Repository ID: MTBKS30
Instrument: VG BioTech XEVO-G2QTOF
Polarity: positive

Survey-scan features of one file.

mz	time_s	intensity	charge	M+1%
183.963	43	2.4e3	-	-
382.928	44	3.5e3	-	-
110.008	44	5.6e4	-	-
202.971	44	8.2e3	-	-
132.998	44	4.9e3	-	-
130.017	44	4.2e3	1	6
225.987	45	7.4e3	1	19
224.990	45	7.1e3	-	-
312.920	45	1.8e3	1	33
112.006	45	8.6e3	1	5
383.928	45	1.8e3	-	-
200.973	45	2.4e4	-	-
223.989	45	2.2e4	-	-
151.035	45	1.6e4	1	19
114.987	45	4.9e3	-	-
129.020	45	4.1e3	-	-
105.003	45	2.6e3	-	-
218.983	45	2.4e3	-	-
156.014	45	2.5e3	-	-
128.019	45	2.2e4	-	-
182.961	45	9.3e3	-	-
183.963	45	3.2e3	-	-
184.960	45	3.0e3	1	20
241.999	45	1.7e3	-	-
641.883	45	1.6e3	-	-
111.009	45	9.6e3	-	-
384.926	45	2.3e3	-	-
201.974	45	7.3e3	-	-
198.939	45	5.6e3	1	16
638.884	45	2.2e3	-	-
84.959	45	1.8e3	-	-
639.874	45	1.4e3	-	-
268.948	45	2.9e3	-	-
640.884	45	2.9e3	-	-
125.986	46	5.2e3	1	5
86.992	46	4.0e3	-	-
398.905	46	1.7e3	-	-
216.950	46	3.9e3	1	19
239.966	46	2.1e3	-	-
112.087	46	2.1e3	-	-
518.807	47	1.8e3	1	25
320.866	47	1.4e4	1	15
236.904	47	3.3e3	1	13
404.826	48	1.7e3	1	21
490.789	48	1.4e3	-	-
336.842	48	2.6e3	-	-
488.790	48	2.5e3	-	-
794.617	49	1.6e3	-	-
880.581	49	1.6e3	-	-
546.728	49	1.6e3	-	-
964.541	49	1.4e3	1	44
544.730	49	7.3e3	-	-
124.922	49	2.9e3	-	-
626.693	49	1.9e3	-	-
542.731	49	1.3e4	-	-
710.653	49	1.7e3	-	-
290.847	49	3.9e4	1	3
206.885	49	3.3e4	1	3
458.769	49	1.2e4	1	5
374.808	49	2.1e3	-	-
122.924	49	2.1e4	-	-
632.651	50	1.7e3	-	-
380.765	50	3.7e3	-	-
296.805	50	2.2e3	-	-
464.728	50	1.7e3	-	-
382.762	50	1.5e3	-	-
181.961	51	4.0e3	-	-
214.048	51	3.2e3	1	9
208.972	51	2.9e3	1	10
212.844	51	1.2e4	-	-
222.988	51	6.8e3	1	6
214.841	51	3.0e3	-	-
198.052	51	1.5e3	-	-
104.107	51	9.4e3	-	-
219.026	51	7.0e3	1	7
211.084	51	2.3e3	1	12
296.066	51	2.2e3	-	-
386.723	51	1.5e3	-	-
158.080	51	1.5e3	-	-
185.032	51	7.0e3	1	7
173.128	51	1.0e4	1	9
176.092	51	7.4e3	-	-
348.772	51	2.1e3	-	-
484.699	51	1.6e3	-	-
381.079	51	6.5e3	1	17
310.811	51	2.2e3	-	-
160.097	51	2.2e4	1	8
147.076	51	2.0e4	1	6
142.086	51	8.7e3	1	7
304.150	51	2.6e3	-	-
134.045	51	2.0e3	-	-
133.060	51	1.4e3	-	-
130.050	51	3.0e4	1	6
174.888	51	3.8e3	-	-
84.044	51	1.8e3	-	-
279.048	52	1.6e3	-	-
174.890	52	1.8e3	-	-
258.110	52	8.2e3	1	10
181.071	52	1.5e3	-	-
148.060	53	1.2e4	1	6
176.100	53	1.5e3	-	-
159.076	53	1.7e3	-	-
247.055	53	1.5e3	-	-
98.984	54	3.7e3	-	-
118.086	54	2.6e3	-	-
357.026	54	1.7e3	-	-
247.058	54	2.9e3	-	-
455.121	54	1.6e3	1	13
353.083	55	1.8e3	-	-
138.054	55	1.4e4	-	-
323.073	55	1.5e3	-	-
116.070	56	6.2e3	1	5
286.092	56	2.0e3	-	-
381.079	56	2.6e4	-	-
157.049	56	3.6e3	-	-
139.039	56	3.1e3	1	12
228.050	56	3.0e3	-	-
124.039	56	2.5e3	1	8
111.044	56	3.1e3	-	-
543.138	56	2.0e3	-	-
204.086	56	1.7e3	-	-
261.037	56	5.3e3	-	-
174.039	56	2.8e3	1	5
193.070	57	8.5e3	-	-
246.061	57	6.7e3	-	-
175.107	57	1.8e3	-	-
163.059	57	1.5e3	-	-
127.039	57	5.7e3	-	-
145.049	57	2.9e3	-	-
85.028	57	2.0e3	-	-
225.016	57	1.5e3	-	-
129.054	57	4.0e3	-	-
147.066	57	3.3e3	-	-
97.028	57	1.4e3	1	10
325.114	57	2.9e3	1	12
229.154	57	2.6e3	-	-
279.048	57	2.2e3	-	-
144.102	57	1.5e3	-	-
132.138	57	1.3e4	1	8
130.122	57	6.0e3	1	11
543.133	57	2.5e3	-	-
332.134	57	1.4e3	-	-
142.122	58	2.8e3	1	8
382.083	58	3.6e3	-	-
174.076	58	2.3e3	-	-
383.080	59	2.1e3	-	-
118.086	59	1.9e3	1	9
160.060	65	1.5e3	-	-
130.122	75	2.9e3	-	-
132.138	77	7.7e3	-	-
332.135	104	2.4e3	1	18
198.149	106	2.4e3	-	-
182.081	107	1.5e3	-	-
241.155	107	1.6e3	-	-
121.064	109	4.5e4	1	10
138.091	110	9.0e3	1	11
132.102	113	5.4e3	1	7
202.180	116	2.7e3	-	-
229.154	118	2.6e3	1	17
150.055	123	1.5e3	-	-
151.075	123	1.1e4	1	12
168.101	124	4.1e3	1	10
605.231	129	1.4e3	1	32
605.236	130	1.8e3	-	-
370.243	130	1.7e3	-	-
163.039	130	1.1e4	-	-
355.102	130	3.3e3	-	-
400.146	132	1.8e3	-	-
251.139	133	2.8e4	1	17
166.086	137	1.4e4	1	10
120.080	137	7.7e3	-	-
603.220	140	2.6e3	-	-
158.961	140	2.2e3	-	-
220.118	145	3.0e3	-	-
251.139	146	2.5e5	-	-
234.112	146	8.4e3	1	19
253.144	146	4.6e3	-	-
163.039	146	5.3e3	1	11
249.124	146	6.6e3	-	-
250.129	146	3.4e3	-	-
501.271	146	2.0e3	-	-
252.142	147	3.8e4	-	-
235.144	151	2.5e3	-	-
206.045	153	8.1e3	1	11
603.218	158	2.2e3	-	-
355.106	159	1.9e3	-	-
709.199	160	7.4e3	1	35
710.197	160	2.5e3	-	-
242.139	160	5.2e3	1	12
515.119	160	3.0e3	-	-
355.102	161	3.2e3	1	18
517.135	161	1.5e3	-	-
142.086	161	2.0e3	-	-
705.166	161	1.6e3	-	-
265.155	162	2.5e4	-	-
163.039	162	5.9e3	1	12
177.054	162	2.4e3	-	-
266.158	162	4.2e3	1	10
235.145	163	2.5e3	-	-
448.195	164	4.2e3	1	24
707.183	165	2.2e3	-	-
346.132	166	1.7e3	-	-
307.168	166	1.6e3	-	-
206.100	168	1.6e3	-	-
163.039	168	3.1e3	-	-
188.070	168	2.4e4	-	-
205.097	169	1.2e4	-	-
189.074	169	3.5e3	-	-
181.086	170	1.7e3	-	-
707.185	170	1.9e3	-	-
137.060	171	1.4e3	-	-
709.198	172	8.0e3	-	-
710.203	173	2.7e3	1	30
243.142	173	1.5e3	-	-
142.086	173	2.4e3	-	-
707.182	174	3.6e3	1	38
691.188	174	2.7e3	-	-
515.119	174	2.5e3	-	-
242.139	174	9.6e3	-	-
177.054	174	3.0e3	1	18
265.155	174	4.2e4	1	17
691.195	175	1.8e3	-	-
709.200	175	3.8e3	-	-
627.158	176	3.8e3	1	31
207.102	177	2.8e3	-	-
707.188	181	1.8e3	-	-
235.075	182	3.3e3	1	9
560.116	183	2.5e3	1	25
393.059	183	5.3e3	1	15
736.164	183	1.4e3	-	-
763.115	184	1.5e3	-	-
337.092	184	2.4e3	1	24
357.108	184	3.7e3	-	-
707.185	185	2.4e3	1	28
163.039	185	2.6e5	1	11
515.119	185	1.8e3	-	-
559.613	185	1.2e4	2	44
355.103	185	1.0e5	1	20
1117.210	185	1.7e3	1	55
181.049	185	2.3e3	1	15
558.112	185	1.5e3	2	71
559.111	185	2.0e4	-	-
736.159	185	2.1e3	2	72
145.028	185	2.2e3	1	12
169.049	186	1.9e3	-	-
400.161	187	2.5e3	-	-
353.087	187	3.4e3	-	-
171.102	188	1.4e3	-	-
147.044	189	3.5e3	-	-
165.053	189	2.9e3	-	-
217.154	190	3.6e3	-	-
663.209	191	2.0e3	1	46
219.102	191	2.3e3	1	14
209.117	193	2.2e3	1	11
474.175	193	2.3e3	1	28
217.155	195	2.2e3	-	-
448.220	196	2.0e3	-	-
295.104	196	2.4e3	-	-
420.187	196	5.2e3	1	22
441.117	197	4.7e3	-	-
595.167	199	9.9e3	1	31
207.065	200	4.0e3	1	13
195.065	201	6.6e3	1	13
474.177	201	1.6e3	-	-
177.054	201	1.2e4	-	-
227.128	201	2.7e3	1	15
209.117	202	2.1e3	1	12
193.070	204	2.9e3	1	11
355.103	204	1.2e4	1	19
163.039	204	8.9e4	1	11
181.049	204	2.5e3	1	8
179.034	204	7.8e3	-	-
353.087	204	5.6e3	1	30
559.111	204	2.0e3	2	55
370.114	204	1.7e3	-	-
393.058	204	3.7e3	-	-
193.050	205	2.1e3	-	-
391.043	205	2.6e3	-	-
470.231	205	2.1e3	-	-
643.170	206	1.8e3	-	-
470.230	206	1.5e3	1	24
177.055	207	3.6e3	-	-
149.096	208	2.9e3	-	-
189.127	208	6.5e3	1	15
225.149	208	5.3e3	1	14
387.201	208	4.9e3	1	22
425.158	208	2.6e3	-	-
135.116	208	2.2e3	-	-
207.138	208	3.7e4	1	16
161.132	208	2.3e3	1	13
163.111	209	2.6e3	-	-
370.132	209	2.6e3	-	-
147.116	209	1.4e3	-	-
140.107	209	1.5e3	1	17
240.160	210	8.9e4	1	17
734.325	210	1.7e3	-	-
147.044	211	1.2e4	1	13
339.108	211	4.3e3	-	-
463.158	211	1.4e3	-	-
668.238	212	5.1e3	1	33
197.117	213	1.6e3	-	-
163.039	214	7.0e3	-	-
235.180	214	3.6e4	-	-
337.091	214	1.8e3	-	-
236.184	215	6.0e3	-	-
265.106	216	1.6e3	-	-
401.159	216	3.1e3	-	-
666.221	220	2.3e3	1	24
369.118	222	5.0e3	-	-
177.054	222	1.6e4	1	13
664.207	223	1.5e3	-	-
705.235	225	1.6e3	1	40
219.149	225	4.2e3	1	17
611.162	226	2.3e3	1	33
448.104	226	1.9e3	-	-
1099.423	226	1.7e3	1	69
440.250	226	3.4e3	1	18
434.151	226	2.0e3	-	-
527.233	226	1.9e3	1	28
417.169	227	1.8e3	1	19
163.060	227	1.7e3	-	-
263.149	227	3.4e3	-	-
619.246	227	3.0e3	-	-
97.029	227	1.6e3	-	-
259.082	227	3.7e3	-	-
689.291	227	1.7e3	-	-
295.103	227	9.7e3	1	13
395.192	227	2.8e3	-	-
241.072	227	1.7e3	1	18
127.039	227	1.5e3	-	-
265.093	227	3.7e3	1	14
427.146	227	2.5e3	-	-
789.379	227	2.1e3	-	-
689.282	227	1.5e3	1	35
412.219	227	1.3e4	1	20
1099.411	227	1.5e3	-	-
433.148	227	1.1e4	-	-
133.049	227	1.6e3	-	-
145.050	228	2.0e3	-	-
147.044	228	8.0e3	1	11
1044.396	230	1.8e3	1	35
224.165	230	8.5e4	1	16
1042.397	230	8.5e3	1	55
622.270	231	7.2e3	1	31
620.255	231	4.6e3	-	-
284.128	231	2.0e3	-	-
980.393	232	1.4e3	-	-
630.203	232	6.6e3	1	35
621.254	232	1.4e3	-	-
834.278	232	1.6e3	-	-
572.272	233	3.8e3	1	33
631.204	233	2.2e3	-	-
1296.455	233	2.2e3	-	-
622.284	233	1.6e3	-	-
652.212	233	2.2e3	-	-
1043.408	233	1.7e3	-	-
1295.418	233	1.0e4	1	65
648.214	234	3.4e5	1	34
777.257	234	1.1e4	-	-
778.259	234	4.3e3	-	-
1016.324	234	4.5e3	1	57
1123.400	235	3.5e3	1	61
177.055	235	3.4e3	1	12
779.257	235	1.6e3	1	25
624.284	235	2.2e3	-	-
1016.341	236	2.1e3	-	-
652.227	236	1.6e3	-	-
611.158	236	1.4e3	-	-
611.165	236	1.8e3	-	-
778.271	236	2.0e3	-	-
1123.389	236	1.6e3	-	-
314.139	236	7.4e3	-	-
624.288	236	2.0e3	-	-
777.246	237	2.4e3	-	-
433.114	239	2.7e3	-	-
834.277	240	4.0e3	1	38
632.221	240	2.2e3	-	-
650.229	240	4.0e4	1	36
344.150	240	4.5e3	1	23
581.153	241	6.9e3	1	19
649.219	241	1.7e3	-	-
582.153	241	1.6e3	1	29
652.237	241	7.1e3	1	29
284.129	242	2.9e3	-	-
446.180	242	1.9e3	-	-
249.112	242	1.4e3	-	-
777.255	243	2.8e4	1	43
652.222	243	1.8e3	-	-
572.271	243	3.1e3	-	-
701.136	244	2.4e3	-	-
223.133	244	4.8e3	1	13
195.138	245	4.9e3	1	16
303.050	245	1.8e4	1	16
465.102	245	9.9e3	-	-
177.127	245	2.8e3	-	-
778.234	245	3.1e3	-	-
466.106	245	2.1e3	-	-
476.191	245	5.0e3	-	-
226.180	246	3.7e3	-	-
452.116	246	1.5e3	-	-
